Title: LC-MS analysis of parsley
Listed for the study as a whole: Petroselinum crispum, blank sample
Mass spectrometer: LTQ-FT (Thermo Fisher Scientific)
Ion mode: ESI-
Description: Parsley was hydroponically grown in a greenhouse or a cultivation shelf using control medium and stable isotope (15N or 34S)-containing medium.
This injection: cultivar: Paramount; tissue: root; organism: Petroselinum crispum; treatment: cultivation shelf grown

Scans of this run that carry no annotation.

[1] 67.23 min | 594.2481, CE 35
++++ >70% at m/z 321.1846.
+++ 30-70% at m/z 272.1185.
++ 10-30% at m/z 254.0994 / 576.1041.
+ <10% at m/z 179.0659 / 210.0706 / 289.2197 / 291.0447 / 516.4118 / 518.4776.

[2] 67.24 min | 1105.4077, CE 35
++++ >70% at m/z 909.2902.
+++ 30-70% at m/z 1087.2782.
++ 10-30% at m/z 891.2742 / 963.3506 / 1057.2852.
+ <10% at m/z 713.4204 / 861.5582 / 911.4410 / 1039.4501 / 1069.3285.

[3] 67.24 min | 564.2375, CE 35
++++ >70% at m/z 269.0189 / 270.0514 / 306.0421.
++ 10-30% at m/z 254.1317 / 272.1050 / 304.1049 / 321.9814 / 432.3036 / 520.0663 / 546.1373.

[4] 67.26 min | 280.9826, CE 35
++++ >70% at m/z 131.0543 / 237.0374 / 265.2314.
+++ 30-70% at m/z 195.0990 / 235.0496 / 263.1273.
++ 10-30% at m/z 134.1305 / 197.0046 / 217.7629 / 245.0078.

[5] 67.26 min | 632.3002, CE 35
++++ >70% at m/z 272.0857.
++ 10-30% at m/z 254.0352 / 359.2782.
+ <10% at m/z 178.9973 / 210.1118 / 306.1938 / 503.0356 / 614.0335.

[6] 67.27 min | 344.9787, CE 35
++++ >70% at m/z 280.9978.
+ <10% at m/z 327.3551.

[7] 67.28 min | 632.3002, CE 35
++++ >70% at m/z 272.0921.
++ 10-30% at m/z 254.0792 / 273.0700 / 359.2930.
+ <10% at m/z 179.0638 / 210.1108 / 306.1425 / 360.3799 / 614.1335.

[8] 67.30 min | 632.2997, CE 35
++++ >70% at m/z 272.0972.
++ 10-30% at m/z 254.0500 / 359.3138.
+ <10% at m/z 179.0130 / 210.0328 / 306.1375.

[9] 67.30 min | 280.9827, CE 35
++++ >70% at m/z 237.1154 / 263.2702.
+++ 30-70% at m/z 131.0138 / 234.8979 / 265.0454.
++ 10-30% at m/z 134.9198 / 193.0862 / 205.2153.
+ <10% at m/z 240.1759 / 245.2913.

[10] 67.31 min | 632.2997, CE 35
++++ >70% at m/z 272.1049.
++ 10-30% at m/z 254.0986 / 359.2715.
+ <10% at m/z 179.0211 / 210.0816 / 255.1582 / 273.1738 / 306.1384 / 360.3522 / 503.1548.

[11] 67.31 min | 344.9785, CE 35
++++ >70% at m/z 280.9966.
+ <10% at m/z 327.2192.

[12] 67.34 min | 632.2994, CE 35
++++ >70% at m/z 272.0818.
+++ 30-70% at m/z 359.2487.
++ 10-30% at m/z 254.0938.
+ <10% at m/z 179.1048 / 210.0901 / 306.1581 / 503.1761 / 614.2596.
